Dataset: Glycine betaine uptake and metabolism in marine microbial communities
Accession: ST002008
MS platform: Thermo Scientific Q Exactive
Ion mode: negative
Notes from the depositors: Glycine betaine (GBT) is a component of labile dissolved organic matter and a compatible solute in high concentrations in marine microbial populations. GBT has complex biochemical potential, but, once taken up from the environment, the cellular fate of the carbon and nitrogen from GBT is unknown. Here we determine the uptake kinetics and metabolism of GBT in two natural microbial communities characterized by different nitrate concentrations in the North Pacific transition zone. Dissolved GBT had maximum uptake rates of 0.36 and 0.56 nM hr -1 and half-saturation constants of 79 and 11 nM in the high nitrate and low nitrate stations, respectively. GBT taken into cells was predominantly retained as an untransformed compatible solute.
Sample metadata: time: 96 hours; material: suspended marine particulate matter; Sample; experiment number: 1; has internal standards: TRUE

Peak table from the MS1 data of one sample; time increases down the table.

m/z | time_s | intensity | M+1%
177.077 | 272 | 2.3e5 | -
162.078 | 272 | 2.3e5 | -
121.051 | 272 | 6.7e5 | -
130.040 | 272 | 6.4e5 | -
134.035 | 272 | 3.7e5 | -
96.056 | 272 | 2.1e5 | -
72.992 | 273 | 1.4e5 | -
65.997 | 273 | 1.3e5 | -
107.043 | 274 | 5.9e5 | -
105.045 | 274 | 5.9e5 | -
118.040 | 274 | 5.1e5 | -
173.082 | 274 | 3.1e5 | -
175.062 | 274 | 2.7e5 | -
183.067 | 274 | 2.2e5 | -
161.082 | 274 | 2.1e5 | -
227.202 | 275 | 2.0e5 | -
92.049 | 275 | 1.3e5 | -
148.051 | 276 | 4.3e5 | -
61.998 | 276 | 1.9e5 | -
134.894 | 276 | 1.7e5 | -
61.991 | 277 | 2.3e5 | -
136.051 | 278 | 5.3e5 | -
111.055 | 278 | 4.6e5 | -
68.013 | 278 | 4.6e5 | -
110.035 | 278 | 3.3e5 | -
134.071 | 278 | 2.3e5 | -
138.066 | 278 | 2.2e5 | -
63.999 | 279 | 1.7e5 | -
60.870 | 280 | 7.4e5 | -
99.019 | 280 | 2.9e5 | -
108.019 | 280 | 1.9e5 | -
61.009 | 281 | 1.4e5 | -
89.023 | 281 | 9.3e4 | -
115.075 | 282 | 3.8e5 | -
61.027 | 282 | 3.5e5 | -
87.008 | 282 | 1.2e5 | -
92.024 | 283 | 6.3e5 | -
61.005 | 283 | 2.5e5 | -
200.094 | 283 | 1.6e5 | -
107.037 | 283 | 1.6e5 | -
147.067 | 285 | 4.2e5 | -
122.035 | 285 | 2.8e5 | -
146.071 | 285 | 2.7e5 | -
228.070 | 286 | 9.1e4 | -
60.870 | 287 | 8.0e5 | -
129.055 | 287 | 9.6e4 | -
163.062 | 288 | 5.0e5 | -
81.045 | 288 | 4.6e5 | -
150.066 | 288 | 4.3e5 | -
159.067 | 288 | 3.8e5 | -
95.024 | 288 | 3.1e5 | -
124.051 | 288 | 3.0e5 | -
162.066 | 288 | 2.3e5 | -
108.056 | 288 | 2.3e5 | -
107.024 | 288 | 2.2e5 | -
97.040 | 288 | 2.2e5 | -
119.060 | 288 | 1.4e5 | -
93.008 | 288 | 1.1e5 | -
217.119 | 289 | 1.1e5 | -
96.008 | 290 | 1.4e5 | -
100.039 | 290 | 1.3e5 | -
102.055 | 290 | 1.2e5 | -
92.049 | 291 | 1.4e5 | -
112.998 | 291 | 1.4e5 | -
210.059 | 292 | 1.8e5 | -
65.997 | 293 | 1.9e5 | -
137.940 | 293 | 1.4e5 | -
134.894 | 293 | 9.4e4 | -
122.966 | 294 | 2.1e5 | -
188.939 | 295 | 2.4e5 | -
166.957 | 297 | 1.5e5 | -
72.992 | 298 | 1.3e5 | -
225.161 | 299 | 1.4e5 | -
162.959 | 300 | 2.6e5 | -
227.976 | 300 | 2.2e5 | -
157.051 | 300 | 2.2e5 | -
124.051 | 300 | 1.6e5 | -
94.000 | 300 | 1.3e5 | -
311.169 | 300 | 1.2e5 | -
107.024 | 300 | 1.1e5 | -
105.935 | 300 | 1.1e5 | -
74.990 | 301 | 2.4e5 | -
123.901 | 301 | 1.3e5 | -
103.998 | 302 | 9.6e4 | -
99.925 | 303 | 1.7e5 | -
157.011 | 303 | 9.8e4 | -
61.006 | 304 | 2.3e5 | -
89.023 | 304 | 1.1e5 | -
147.067 | 305 | 1.2e5 | -
63.999 | 306 | 1.6e5 | -
61.027 | 307 | 3.4e5 | -
228.932 | 308 | 2.7e5 | -
294.904 | 308 | 1.9e5 | -
88.003 | 308 | 1.1e5 | -
61.998 | 310 | 1.9e5 | -
154.087 | 310 | 1.4e5 | -
60.870 | 311 | 8.0e5 | -
61.017 | 311 | 3.0e5 | -
117.018 | 311 | 1.7e5 | -
261.096 | 312 | 2.3e5 | -
157.051 | 313 | 7.8e5 | -
386.236 | 313 | 1.0e5 | -
172.062 | 315 | 3.4e5 | -
103.998 | 315 | 8.9e4 | -
133.051 | 316 | 7.4e5 | -
111.055 | 316 | 7.4e5 | -
148.051 | 316 | 7.3e5 | -
123.055 | 316 | 6.9e5 | -
147.067 | 316 | 6.9e5 | -
81.045 | 316 | 6.6e5 | -
150.066 | 316 | 6.5e5 | -
110.035 | 316 | 6.5e5 | -
118.040 | 316 | 6.4e5 | -
186.078 | 316 | 6.2e5 | -
99.019 | 316 | 5.9e5 | -
124.051 | 316 | 5.8e5 | -
122.035 | 316 | 5.7e5 | -
138.066 | 316 | 5.6e5 | -
159.067 | 316 | 5.6e5 | -
134.035 | 316 | 5.3e5 | -
177.078 | 316 | 4.9e5 | -
95.024 | 316 | 4.7e5 | -
107.024 | 316 | 4.5e5 | -
146.071 | 316 | 4.4e5 | -
173.083 | 316 | 4.1e5 | -
96.056 | 316 | 3.9e5 | -
134.071 | 316 | 3.4e5 | -
121.040 | 316 | 2.7e5 | -
216.089 | 316 | 2.6e5 | -
227.973 | 316 | 2.3e5 | -
111.019 | 316 | 1.8e5 | -
61.003 | 317 | 2.9e5 | -
61.004 | 317 | 2.4e5 | -
95.979 | 317 | 1.4e5 | -
344.980 | 317 | 1.2e5 | -
94.029 | 318 | 1.5e5 | -
100.039 | 318 | 1.3e5 | -
131.070 | 319 | 1.2e5 | -
239.140 | 320 | 1.4e5 | -
180.090 | 321 | 2.5e5 | -
164.035 | 321 | 2.0e5 | -
137.940 | 322 | 1.3e5 | -
180.093 | 324 | 3.8e5 | -
172.062 | 324 | 1.6e5 | -
162.078 | 324 | 1.6e5 | -
134.894 | 324 | 1.4e5 | -
117.018 | 326 | 1.5e5 | -
157.051 | 327 | 6.0e5 | -
131.035 | 327 | 5.8e5 | -
105.045 | 327 | 5.1e5 | -
93.008 | 327 | 1.2e5 | -
87.008 | 327 | 1.2e5 | -
178.081 | 328 | 2.2e5 | -
194.905 | 329 | 2.8e5 | -
129.091 | 329 | 1.5e5 | -
141.000 | 329 | 1.1e5 | -
60.870 | 330 | 7.9e5 | -
111.019 | 330 | 1.1e5 | -
125.035 | 330 | 9.6e4 | -
235.967 | 330 | 1.7e5 | -
61.037 | 330 | 1.5e5 | -
199.036 | 330 | 1.3e5 | -
105.935 | 330 | 7.2e4 | -
92.024 | 331 | 5.9e5 | -
61.998 | 331 | 2.2e5 | -
110.035 | 331 | 2.1e5 | -
95.983 | 332 | 6.0e5 | -
232.029 | 332 | 9.4e4 | -
137.044 | 333 | 2.5e5 | -
79.956 | 333 | 2.3e5 | -
100.039 | 333 | 1.4e5 | -
60.979 | 335 | 2.5e5 | -
137.940 | 336 | 1.1e5 | -
88.003 | 337 | 1.4e5 | -
154.087 | 337 | 1.1e5 | -
105.045 | 338 | 5.1e5 | -
118.040 | 338 | 3.9e5 | -
96.056 | 338 | 1.1e5 | -
281.249 | 338 | 1.1e5 | -
227.973 | 339 | 2.4e5 | -
185.970 | 340 | 2.1e5 | -
91.039 | 343 | 2.2e5 | -
107.036 | 344 | 3.2e5 | -
63.999 | 344 | 1.6e5 | -
60.974 | 344 | 1.5e5 | -
102.055 | 344 | 1.1e5 | -
125.035 | 346 | 9.8e4 | -
140.985 | 349 | 1.4e5 | -
325.185 | 349 | 1.0e5 | -
166.957 | 349 | 1.0e5 | -
147.067 | 350 | 8.2e5 | -
68.013 | 350 | 7.6e5 | -
81.045 | 350 | 6.7e5 | -
173.082 | 350 | 6.6e5 | -
146.072 | 350 | 6.5e5 | -
162.066 | 350 | 6.0e5 | -
95.024 | 350 | 5.7e5 | -
124.051 | 350 | 5.4e5 | -
110.035 | 350 | 5.3e5 | -
138.066 | 350 | 5.1e5 | -
